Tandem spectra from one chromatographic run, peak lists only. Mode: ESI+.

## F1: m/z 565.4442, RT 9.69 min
S >50% | 565.447
M 15-50% | 310.312; 563.470
W <15% | 95.086; 109.101; 157.084; 163.056; 191.176; 199.169; 200.191; 251.115; 251.217; 259.155; 259.230; 260.316; 279.227; 282.273; 283.286; 293.169; 311.300; 316.261; 327.329; 336.892; 337.076; 344.299; 365.133; 509.324; 545.448; 546.477; 547.456; 549.286; 550.834; 557.451; 562.331; 562.873; 563.248

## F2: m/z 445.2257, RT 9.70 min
S >50% | 443.334
M 15-50% | 101.064; 179.073; 259.016; 259.035; 307.163; 333.113; 389.176; 401.390; 403.164; 427.342; 443.226; 443.264
W <15% | 227.029; 343.163; 399.003; 411.991

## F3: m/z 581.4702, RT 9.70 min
S >50% | 581.472
W <15% | 145.103; 165.127; 169.135; 189.112; 221.113; 233.230; 245.222; 259.226; 261.105; 262.242; 262.873; 263.236; 267.141; 267.169; 268.153; 279.242; 280.243; 297.244; 325.276; 337.082; 337.103; 353.242; 382.255; 421.353; 561.503; 562.520; 563.480; 565.510; 576.054; 579.326; 579.422; 579.450; 579.501

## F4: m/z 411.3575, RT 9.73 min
S >50% | 411.354
M 15-50% | 340.353
W <15% | 95.092; 113.134; 129.945; 152.054; 159.107; 177.176; 187.130; 247.253; 275.279; 279.204; 297.263; 311.270; 327.193; 338.347; 368.406; 368.659; 371.946; 388.676; 394.360; 395.350; 409.183; 409.353; 409.820

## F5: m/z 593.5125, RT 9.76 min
S >50% | 593.509
W <15% | 88.937; 203.181; 241.129; 251.227; 253.143; 263.254; 268.127; 280.303; 281.107; 310.312; 311.302; 329.250; 329.351; 337.118; 338.114; 355.065; 475.138; 506.360; 522.653; 532.567; 559.448; 559.484; 567.496; 585.113; 591.459

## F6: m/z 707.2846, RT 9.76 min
S >50% | 365.138
M 15-50% | 366.140
W <15% | 196.039; 197.142; 221.140; 223.134; 241.207; 243.091; 267.181; 277.183; 280.163; 427.365; 445.242; 466.309; 704.490; 705.476; 705.560

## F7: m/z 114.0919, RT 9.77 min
S >50% | 114.094
W <15% | 86.065

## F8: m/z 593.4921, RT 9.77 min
S >50% | 337.096; 591.446; 591.498
M 15-50% | 141.036; 203.172; 231.182; 249.188; 261.094; 261.187; 279.147; 281.126; 282.144; 283.151; 285.270; 309.315; 312.311; 355.033; 365.139; 419.390; 453.318; 466.956; 549.512; 575.526; 591.378; 591.542

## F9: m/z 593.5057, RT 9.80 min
S >50% | 593.512
W <15% | 170.095; 210.214; 212.091; 252.097; 261.108; 278.300; 279.211; 279.248; 280.950; 281.114; 281.146; 283.283; 294.073; 295.233; 310.238; 312.197; 337.076; 337.111; 338.107; 355.371; 356.085; 365.148; 383.265; 393.196; 412.338; 449.324; 491.406; 511.289; 531.456; 575.452; 591.279; 591.385; 591.440; 591.465; 591.494

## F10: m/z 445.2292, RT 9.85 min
S >50% | 445.229
M 15-50% | 179.072; 259.032; 443.282; 443.331
W <15% | 86.096; 173.136; 179.028; 215.166; 315.089; 315.121; 333.115; 343.168; 376.269; 383.260; 385.428; 389.028; 389.066; 389.160; 390.114; 390.178; 390.247; 390.394; 399.152; 400.053; 426.329; 427.253; 429.084

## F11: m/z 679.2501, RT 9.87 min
S >50% | 337.104; 365.134
M 15-50% | 366.140
W <15% | 337.044; 338.106

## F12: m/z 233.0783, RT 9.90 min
S >50% | 174.014; 190.120

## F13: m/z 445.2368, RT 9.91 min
S >50% | 443.335; 445.237
M 15-50% | 107.963; 148.924; 244.850; 247.890; 360.985
W <15% | 179.077; 206.899; 207.178; 208.890; 225.049; 289.118; 337.107; 342.773; 343.164; 343.216; 371.120; 376.997; 378.940; 386.916; 388.770; 389.178; 390.171; 443.200

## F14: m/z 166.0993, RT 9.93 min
S >50% | 148.090; 149.071

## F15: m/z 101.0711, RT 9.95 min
S >50% | 101.072
W <15% | 85.063

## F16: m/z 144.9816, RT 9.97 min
S >50% | 121.966; 144.981
W <15% | 84.962; 86.062; 98.962; 103.948; 104.007; 104.954; 105.955; 106.005; 110.961; 114.952; 115.954; 121.940; 122.020; 125.968; 132.968; 133.979; 135.968; 135.985

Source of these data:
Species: Homo sapiens
Acquired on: maXis
Study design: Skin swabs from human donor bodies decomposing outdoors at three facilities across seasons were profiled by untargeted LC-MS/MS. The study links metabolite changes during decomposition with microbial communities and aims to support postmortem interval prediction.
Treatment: decomposition of donor body outdoors
Extract: 80% methanol
Clinical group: deceased
Material: skin swab
Method: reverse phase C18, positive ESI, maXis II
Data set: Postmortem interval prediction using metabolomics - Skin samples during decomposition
